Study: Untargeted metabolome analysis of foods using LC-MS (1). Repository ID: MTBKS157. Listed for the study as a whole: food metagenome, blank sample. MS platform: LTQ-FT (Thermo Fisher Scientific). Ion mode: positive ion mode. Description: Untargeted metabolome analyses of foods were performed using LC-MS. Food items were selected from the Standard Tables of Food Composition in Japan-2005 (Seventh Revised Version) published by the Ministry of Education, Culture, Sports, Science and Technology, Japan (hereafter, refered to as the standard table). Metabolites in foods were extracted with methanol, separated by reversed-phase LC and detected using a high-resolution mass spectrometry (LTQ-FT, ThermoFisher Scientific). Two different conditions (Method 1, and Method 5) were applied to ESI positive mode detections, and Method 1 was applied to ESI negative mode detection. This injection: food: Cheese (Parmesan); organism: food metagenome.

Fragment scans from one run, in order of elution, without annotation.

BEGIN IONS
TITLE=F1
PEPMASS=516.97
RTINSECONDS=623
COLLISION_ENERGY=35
387.368 10
401.201 15
402.450 31
403.117 24
429.088 10
443.019 10
444.096 14
458.988 30
470.081 27
471.008 57
474.937 33
480.248 8
488.769 47
494.004 15
495.931 7
498.124 100
499.176 69
501.381 18
END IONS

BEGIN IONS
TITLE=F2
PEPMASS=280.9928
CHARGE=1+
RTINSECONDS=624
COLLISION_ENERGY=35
236.113 3
237.048 5
238.172 3
265.071 100
266.056 7
END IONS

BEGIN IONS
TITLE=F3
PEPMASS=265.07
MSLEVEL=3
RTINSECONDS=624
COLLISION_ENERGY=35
136.856 3
155.126 3
190.039 4
191.995 17
206.001 7
216.987 3
219.077 100
221.006 19
222.104 13
225.010 4
235.039 39
235.944 3
237.086 28
238.057 2
247.210 26
248.085 29
253.923 10
255.335 5
END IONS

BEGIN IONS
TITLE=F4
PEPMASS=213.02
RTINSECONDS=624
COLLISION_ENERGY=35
110.053 2
148.927 4
167.021 17
168.956 2
183.030 5
189.202 5
191.971 100
195.115 43
203.959 2
204.952 3
206.929 5
209.884 7
END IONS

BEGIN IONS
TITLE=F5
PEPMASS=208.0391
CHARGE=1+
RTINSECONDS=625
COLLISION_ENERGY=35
124.947 7
148.017 31
150.994 10
152.061 18
164.196 22
167.049 28
177.896 24
180.041 100
191.074 8
195.915 32
198.836 30
END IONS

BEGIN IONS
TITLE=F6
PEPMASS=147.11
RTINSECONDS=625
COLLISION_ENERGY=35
129.250 16
130.070 100
END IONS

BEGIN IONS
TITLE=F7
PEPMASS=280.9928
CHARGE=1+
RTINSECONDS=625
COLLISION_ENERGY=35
226.739 3
237.231 9
238.135 2
239.199 2
241.912 58
262.116 2
265.144 100
266.176 6
END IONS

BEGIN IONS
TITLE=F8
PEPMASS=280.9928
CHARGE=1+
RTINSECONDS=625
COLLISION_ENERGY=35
180.223 16
208.202 10
227.190 14
235.144 12
236.048 60
237.112 43
238.945 17
240.914 100
251.027 10
252.054 69
253.291 18
254.098 51
258.923 10
263.064 29
264.071 47
265.122 85
267.851 23
272.718 81
END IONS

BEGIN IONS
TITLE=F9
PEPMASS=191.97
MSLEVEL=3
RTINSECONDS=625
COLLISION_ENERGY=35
94.370 3
125.819 9
168.864 97
169.750 31
182.984 7
185.029 100
187.188 12
187.978 6
END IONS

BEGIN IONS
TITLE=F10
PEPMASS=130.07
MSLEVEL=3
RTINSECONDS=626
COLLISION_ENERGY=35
83.918 100
END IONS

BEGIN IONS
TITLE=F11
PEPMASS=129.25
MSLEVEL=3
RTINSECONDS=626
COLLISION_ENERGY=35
83.942 100
100.992 31
110.899 6
END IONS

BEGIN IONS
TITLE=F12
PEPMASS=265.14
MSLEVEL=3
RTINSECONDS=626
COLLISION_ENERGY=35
155.077 5
178.285 9
191.870 5
204.274 5
210.014 15
217.106 17
219.189 100
221.127 36
222.131 21
235.073 27
236.124 44
237.038 45
237.975 27
247.053 55
248.002 87
253.089 22
254.034 7
263.068 9
END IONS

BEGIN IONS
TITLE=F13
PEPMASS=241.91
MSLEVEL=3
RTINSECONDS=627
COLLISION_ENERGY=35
182.936 100
196.221 10
200.342 53
201.032 79
215.883 15
217.023 15
217.799 16
218.633 10
END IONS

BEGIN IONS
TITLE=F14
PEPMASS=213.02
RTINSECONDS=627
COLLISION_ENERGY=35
166.986 5
185.054 2
191.969 100
195.040 12
196.089 2
205.161 2
END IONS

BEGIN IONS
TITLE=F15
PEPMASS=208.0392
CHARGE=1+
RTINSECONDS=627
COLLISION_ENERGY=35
120.025 19
134.159 27
171.982 12
184.892 23
198.979 100
203.078 15
END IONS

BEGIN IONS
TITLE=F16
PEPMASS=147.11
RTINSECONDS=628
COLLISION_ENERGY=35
129.208 15
130.007 100
END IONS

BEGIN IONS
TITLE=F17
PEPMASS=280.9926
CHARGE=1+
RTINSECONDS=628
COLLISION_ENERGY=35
170.896 19
171.846 14
180.219 14
235.105 19
236.056 100
238.145 14
238.955 15
240.795 12
252.046 39
253.009 45
254.077 41
255.257 12
264.122 58
265.026 75
266.138 31
268.034 19
272.054 12
272.822 15
END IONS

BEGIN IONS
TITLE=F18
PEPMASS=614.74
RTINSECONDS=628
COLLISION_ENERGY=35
384.262 17
385.403 12
399.448 27
400.315 32
401.337 18
485.238 10
499.402 42
500.381 54
501.418 16
507.833 15
515.311 9
542.987 9
567.392 18
568.194 100
569.204 69
591.450 15
597.132 43
599.253 10
END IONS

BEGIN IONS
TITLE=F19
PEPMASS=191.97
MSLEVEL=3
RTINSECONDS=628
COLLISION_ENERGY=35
142.942 4
155.199 7
169.009 100
170.130 32
177.804 16
180.866 11
185.027 53
186.115 10
186.917 10
END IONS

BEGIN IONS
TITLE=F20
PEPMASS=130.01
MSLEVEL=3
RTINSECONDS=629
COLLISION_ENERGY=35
83.896 100
END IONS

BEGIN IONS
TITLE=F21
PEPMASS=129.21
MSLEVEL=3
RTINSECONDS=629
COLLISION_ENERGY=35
83.906 100
100.934 12
111.036 13
END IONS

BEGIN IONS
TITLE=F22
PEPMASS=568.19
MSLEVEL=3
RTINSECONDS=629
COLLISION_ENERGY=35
385.012 6
413.326 6
436.161 12
438.264 7
440.072 8
453.098 15
453.937 40
454.937 13
471.903 10
497.285 5
504.042 7
505.149 5
522.232 27
532.156 18
540.060 6
550.108 100
551.201 32
551.954 6
END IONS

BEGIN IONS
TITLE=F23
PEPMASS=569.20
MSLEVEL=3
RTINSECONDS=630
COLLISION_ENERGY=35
416.717 6
435.302 3
439.270 5
441.163 3
454.478 6
455.107 17
459.251 6
473.043 9
495.128 4
523.149 33
525.283 4
533.119 20
538.418 3
541.026 14
542.201 5
550.360 8
551.198 100
560.100 27
END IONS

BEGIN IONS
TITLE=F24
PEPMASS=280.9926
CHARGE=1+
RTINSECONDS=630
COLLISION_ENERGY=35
164.869 3
171.109 2
226.123 3
235.085 15
237.971 3
239.825 100
251.059 6
252.044 5
253.167 4
263.095 16
264.059 5
END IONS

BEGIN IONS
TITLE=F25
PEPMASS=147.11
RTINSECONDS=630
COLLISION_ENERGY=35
129.207 15
130.003 100
END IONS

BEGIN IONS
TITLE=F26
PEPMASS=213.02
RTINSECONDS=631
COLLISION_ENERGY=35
110.058 7
137.860 6
149.062 4
167.049 6
168.927 2
171.898 3
184.930 3
192.059 100
194.967 23
196.079 6
200.778 60
END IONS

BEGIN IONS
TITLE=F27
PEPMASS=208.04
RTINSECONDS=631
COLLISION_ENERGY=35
98.033 17
121.007 29
164.195 82
166.961 92
175.992 20
185.159 99
190.075 100
191.047 55
193.897 79
196.174 24
END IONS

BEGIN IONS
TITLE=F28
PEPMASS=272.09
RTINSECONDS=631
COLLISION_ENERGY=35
215.059 20
223.167 41
226.070 100
228.174 6
229.002 11
230.914 29
235.976 47
243.814 49
244.991 37
248.943 65
249.771 35
254.053 64
266.218 9
END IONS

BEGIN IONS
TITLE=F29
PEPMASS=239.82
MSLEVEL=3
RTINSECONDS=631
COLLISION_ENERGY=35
198.972 100
216.738 9
END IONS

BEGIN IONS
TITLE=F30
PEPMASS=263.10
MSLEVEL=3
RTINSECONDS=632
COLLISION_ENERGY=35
180.074 3
190.140 4
208.106 2
216.808 4
217.967 7
219.035 8
219.989 7
235.350 13
236.041 100
254.070 33
END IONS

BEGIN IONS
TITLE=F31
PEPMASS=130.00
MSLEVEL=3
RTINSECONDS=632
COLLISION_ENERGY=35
83.961 100
END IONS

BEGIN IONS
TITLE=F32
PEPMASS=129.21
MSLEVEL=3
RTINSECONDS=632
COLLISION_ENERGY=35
83.984 100
100.995 6
111.064 5
END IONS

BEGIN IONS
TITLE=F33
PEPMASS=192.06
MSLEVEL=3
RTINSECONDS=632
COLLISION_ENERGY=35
84.912 12
169.095 100
170.098 24
172.032 9
184.845 96
185.471 16
187.127 62
END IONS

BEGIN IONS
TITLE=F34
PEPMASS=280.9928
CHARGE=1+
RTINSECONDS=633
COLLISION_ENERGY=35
165.027 11
171.029 16
226.075 6
233.010 9
234.994 66
236.068 9
237.019 22
238.001 11
239.883 98
251.131 52
252.105 30
253.049 33
254.054 9
263.011 100
264.099 35
265.020 7
268.865 6
272.074 15
END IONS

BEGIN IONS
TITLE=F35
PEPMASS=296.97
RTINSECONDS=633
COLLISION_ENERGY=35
165.008 40
166.945 12
186.873 26
227.994 13
248.935 12
251.117 59
251.917 11
261.252 29
267.066 100
268.132 11
269.018 14
274.310 15
275.776 18
279.093 95
280.113 14
282.732 38
285.008 33
287.051 21
END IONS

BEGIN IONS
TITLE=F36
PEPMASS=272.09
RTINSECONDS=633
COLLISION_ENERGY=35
200.226 6
208.802 32
210.158 17
212.111 7
225.999 29
226.976 5
230.807 90
242.025 79
243.999 31
248.780 78
250.885 80
251.725 26
253.311 5
254.039 100
258.078 23
258.865 50
263.280 34
267.033 10
END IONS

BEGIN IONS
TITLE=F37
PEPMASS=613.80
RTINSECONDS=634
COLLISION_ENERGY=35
383.268 32
384.260 10
399.242 100
400.257 25
483.334 18
484.397 5
498.512 6
499.409 94
500.373 27
507.419 25
513.311 18
514.346 8
515.389 7
531.362 7
567.110 22
568.121 7
590.051 7
595.336 7
END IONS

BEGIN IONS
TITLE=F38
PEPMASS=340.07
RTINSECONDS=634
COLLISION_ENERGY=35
193.003 22
225.165 17
253.201 11
267.061 28
283.174 45
284.950 17
294.196 29
296.109 39
296.975 31
299.070 50
310.116 11
313.013 18
316.886 55
321.253 39
322.107 100
323.205 91
331.377 79
335.149 20
END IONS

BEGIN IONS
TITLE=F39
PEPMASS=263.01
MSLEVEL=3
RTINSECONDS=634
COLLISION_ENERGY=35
146.764 5
180.096 11
216.942 5
220.237 7
236.091 100
245.019 15
253.990 32
END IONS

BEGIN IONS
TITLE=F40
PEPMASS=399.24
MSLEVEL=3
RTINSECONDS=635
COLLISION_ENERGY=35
253.170 13
271.039 26
272.111 4
288.509 3
353.222 4
363.311 12
364.266 10
365.261 3
381.219 100
382.284 23
END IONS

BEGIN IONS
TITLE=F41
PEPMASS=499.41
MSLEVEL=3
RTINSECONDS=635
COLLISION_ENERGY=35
317.229 22
318.229 4
333.070 5
334.359 5
335.241 29
336.298 15
353.221 86
354.213 13
371.210 100
372.306 12
383.310 11
384.549 12
385.355 13
386.246 5
417.342 6
463.466 4
481.401 84
482.291 19
END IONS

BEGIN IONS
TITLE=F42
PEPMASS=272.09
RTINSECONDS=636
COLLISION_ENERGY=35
170.074 5
214.130 4
225.972 42
226.992 5
228.111 6
230.851 20
242.227 57
243.973 6
244.995 21
247.786 17
250.914 18
252.142 5
254.161 100
257.217 16
258.155 22
259.128 18
260.185 19
263.304 36
END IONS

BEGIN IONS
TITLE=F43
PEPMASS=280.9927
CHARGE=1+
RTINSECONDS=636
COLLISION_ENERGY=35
165.114 5
166.964 3
171.061 15
195.890 7
212.019 2
217.160 7
220.782 3
225.850 6
235.106 100
236.065 3
237.148 19
237.953 29
239.913 45
251.101 24
251.983 13
263.072 84
264.136 34
268.070 7
END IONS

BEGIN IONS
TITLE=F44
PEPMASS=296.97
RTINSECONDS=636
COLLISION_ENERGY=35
164.931 17
167.088 8
182.903 9
186.814 31
200.914 12
250.265 21
251.090 37
252.094 10
253.192 9
261.232 44
267.133 75
268.039 7
268.923 14
273.318 30
274.339 12
279.162 100
280.146 12
284.939 10
END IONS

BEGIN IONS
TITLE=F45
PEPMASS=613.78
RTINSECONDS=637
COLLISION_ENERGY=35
383.249 30
384.305 10
399.236 100
400.296 23
483.342 13
484.276 5
499.334 84
500.374 21
507.431 13
513.270 18
514.367 5
515.371 6
531.216 7
567.080 9
568.025 5
591.035 8
595.259 5
596.306 4
END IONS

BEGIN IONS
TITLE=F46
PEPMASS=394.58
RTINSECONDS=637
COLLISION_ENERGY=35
208.864 42
214.968 29
267.055 17
280.722 14
303.093 19
321.253 30
341.256 38
348.373 11
363.264 30
371.206 88
372.184 100
374.040 75
377.374 49
379.024 90
380.420 47
383.138 46
384.297 38
385.283 72
END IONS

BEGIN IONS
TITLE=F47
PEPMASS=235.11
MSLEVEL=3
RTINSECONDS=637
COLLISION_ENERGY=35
161.135 4
191.204 13
202.791 4
205.940 100
208.010 34
214.891 12
217.109 23
217.965 11
223.953 25
END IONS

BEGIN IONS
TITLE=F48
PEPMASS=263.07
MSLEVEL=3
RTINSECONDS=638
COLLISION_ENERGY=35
151.055 2
165.563 2
180.029 5
190.303 3
192.934 9
218.102 6
220.102 3
234.096 7
234.971 2
236.041 100
245.119 10
254.086 15
END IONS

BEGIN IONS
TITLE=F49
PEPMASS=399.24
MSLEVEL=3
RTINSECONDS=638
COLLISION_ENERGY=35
253.157 11
271.097 32
272.078 5
288.795 2
363.196 13
364.201 8
381.208 100
382.170 16
END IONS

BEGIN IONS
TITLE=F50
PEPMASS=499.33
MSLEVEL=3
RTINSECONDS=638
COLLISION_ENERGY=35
253.100 2
317.240 17
333.264 3
334.552 4
335.167 39
336.075 6
353.230 61
354.188 10
371.192 100
372.132 14
384.489 2
385.219 10
428.347 3
463.299 5
481.431 56
482.462 11
END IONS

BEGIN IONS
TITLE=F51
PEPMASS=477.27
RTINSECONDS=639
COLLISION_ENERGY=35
331.207 100
453.882 6
459.231 2
END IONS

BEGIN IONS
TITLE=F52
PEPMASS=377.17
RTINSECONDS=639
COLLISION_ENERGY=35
231.092 14
269.210 11
296.072 24
298.856 20
304.676 52
314.916 11
331.156 56
332.238 25
342.247 41
347.060 19
349.096 18
354.271 28
355.069 18
358.943 67
360.027 82
362.771 16
368.061 100
368.842 36
END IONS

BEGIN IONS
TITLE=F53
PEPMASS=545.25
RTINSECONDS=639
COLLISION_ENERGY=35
415.221 100
416.191 12
429.121 2
481.188 2
499.182 5
521.556 2
527.176 3
END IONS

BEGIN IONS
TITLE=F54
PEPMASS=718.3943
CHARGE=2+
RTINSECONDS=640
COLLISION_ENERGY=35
499.459 17
500.321 41
501.340 100
502.514 32
503.371 61
504.499 36
538.319 17
572.438 21
599.590 24
621.189 15
645.212 25
653.681 22
694.689 18
695.608 46
700.332 24
702.831 16
708.464 19
709.814 18
END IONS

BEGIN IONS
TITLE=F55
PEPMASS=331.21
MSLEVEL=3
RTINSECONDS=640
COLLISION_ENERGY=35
296.294 3
313.234 58
314.248 100
END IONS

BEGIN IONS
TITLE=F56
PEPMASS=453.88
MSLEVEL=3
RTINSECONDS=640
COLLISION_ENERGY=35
340.630 11
379.981 10
380.796 3
389.619 12
399.375 8
407.646 13
444.828 100
445.724 14
446.490 23
END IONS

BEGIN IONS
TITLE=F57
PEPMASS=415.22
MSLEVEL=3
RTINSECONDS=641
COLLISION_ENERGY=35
269.103 30
287.077 48
288.153 4
351.135 3
379.180 7
380.213 5
395.099 3
397.199 100
398.274 12
END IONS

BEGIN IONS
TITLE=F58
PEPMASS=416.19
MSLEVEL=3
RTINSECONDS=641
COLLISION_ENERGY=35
252.173 5
269.030 8
270.189 11
287.044 5
288.095 4
304.922 5
371.471 3
380.127 7
380.876 5
398.278 100
399.108 50
END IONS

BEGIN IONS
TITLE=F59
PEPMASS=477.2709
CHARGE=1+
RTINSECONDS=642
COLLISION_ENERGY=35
331.278 100
453.751 3
END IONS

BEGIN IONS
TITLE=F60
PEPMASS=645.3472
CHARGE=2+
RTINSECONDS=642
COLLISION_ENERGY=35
397.320 3
415.316 42
416.249 2
481.176 3
498.790 2
499.429 4
515.295 100
516.469 6
517.310 3
529.254 2
531.231 4
543.178 2
563.312 4
571.956 5
581.189 4
627.294 5
END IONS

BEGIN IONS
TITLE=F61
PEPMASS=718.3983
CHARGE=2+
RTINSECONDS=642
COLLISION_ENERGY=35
483.370 15
502.211 23
503.235 34
504.307 24
505.351 13
515.253 24
600.819 19
601.677 13
609.373 11
637.511 25
645.740 47
651.493 51
654.800 19
684.406 23
695.635 100
700.376 18
701.403 39
710.749 20
END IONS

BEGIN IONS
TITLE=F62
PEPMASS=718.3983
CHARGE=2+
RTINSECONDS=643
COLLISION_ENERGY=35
485.408 16
500.230 28
501.291 100
502.445 64
503.336 53
504.364 18
505.261 19
537.344 15
539.821 17
615.000 18
636.463 28
645.363 34
669.039 30
683.822 16
695.102 18
700.209 45
710.233 20
934.398 21
END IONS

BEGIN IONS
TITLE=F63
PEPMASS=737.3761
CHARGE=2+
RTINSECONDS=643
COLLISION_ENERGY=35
499.388 35
515.378 72
615.482 17
629.374 36
645.375 35
664.228 60
664.957 20
669.516 72
692.235 17
729.444 100
730.444 43
829.574 28
845.458 34
859.293 28
860.303 17
861.508 18
959.462 35
975.367 32
END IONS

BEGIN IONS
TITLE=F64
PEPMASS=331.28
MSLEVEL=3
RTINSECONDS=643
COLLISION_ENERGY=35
185.106 2
313.259 64
314.285 100
END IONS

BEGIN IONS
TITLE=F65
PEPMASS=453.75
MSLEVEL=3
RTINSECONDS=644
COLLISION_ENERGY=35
426.467 30
429.052 29
430.533 51
435.936 41
444.740 100
END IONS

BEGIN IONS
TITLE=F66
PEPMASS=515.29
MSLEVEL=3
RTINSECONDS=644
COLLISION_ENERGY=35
331.173 11
333.259 5
349.093 2
351.195 83
367.334 2
369.173 100
385.283 3
387.169 64
388.345 3
404.553 4
495.436 2
497.378 45
END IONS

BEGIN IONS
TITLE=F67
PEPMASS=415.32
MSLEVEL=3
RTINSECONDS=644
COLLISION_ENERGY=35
251.287 2
269.133 30
287.098 40
297.260 3
327.122 4
379.140 11
380.050 16
397.172 100
398.290 2
END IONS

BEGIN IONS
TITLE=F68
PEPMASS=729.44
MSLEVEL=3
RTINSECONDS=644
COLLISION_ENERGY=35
200.386 4
399.343 4
415.408 9
481.458 2
499.347 33
500.535 10
501.236 2
515.359 100
516.479 9
529.476 5
547.379 9
566.381 2
611.185 17
629.341 12
673.683 5
711.295 2
END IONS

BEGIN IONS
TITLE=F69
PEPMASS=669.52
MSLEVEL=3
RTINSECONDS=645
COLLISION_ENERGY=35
318.230 2
339.219 3
486.537 4
501.300 100
502.390 10
END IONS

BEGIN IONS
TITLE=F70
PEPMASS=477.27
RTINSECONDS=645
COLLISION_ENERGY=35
331.257 100
END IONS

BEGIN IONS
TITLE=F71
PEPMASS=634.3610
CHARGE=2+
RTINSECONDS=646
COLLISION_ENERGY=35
419.230 22
487.349 25
488.334 39
489.332 37
515.479 22
519.536 51
524.192 57
525.211 38
561.239 100
585.302 29
610.964 62
612.232 23
616.271 85
617.237 40
618.099 31
625.617 38
753.598 42
1076.301 48
END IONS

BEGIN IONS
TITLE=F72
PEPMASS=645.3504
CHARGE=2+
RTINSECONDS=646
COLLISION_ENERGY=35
397.229 3
415.325 43
416.320 4
483.412 2
499.353 61
515.305 100
516.350 15
517.166 3
530.213 2
531.212 2
545.369 2
563.247 7
571.881 4
572.714 3
581.155 4
599.151 3
627.265 4
END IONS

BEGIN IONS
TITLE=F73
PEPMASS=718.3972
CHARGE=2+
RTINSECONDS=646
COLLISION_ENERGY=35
501.509 68
502.447 28
503.515 44
504.555 23
517.241 18
554.388 21
572.478 18
583.508 19
608.491 29
644.758 48
645.652 57
695.245 100
696.026 32
701.218 20
708.840 22
913.515 19
1244.476 47
1245.816 18
END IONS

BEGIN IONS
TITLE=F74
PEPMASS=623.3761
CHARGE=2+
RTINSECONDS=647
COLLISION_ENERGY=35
399.303 32
400.293 18
495.360 19
499.389 95
500.406 65
501.293 24
513.183 77
515.363 98
516.363 34
550.441 18
729.675 47
730.536 57
731.573 21
745.321 98
746.430 100
747.342 19
845.529 39
846.566 35
END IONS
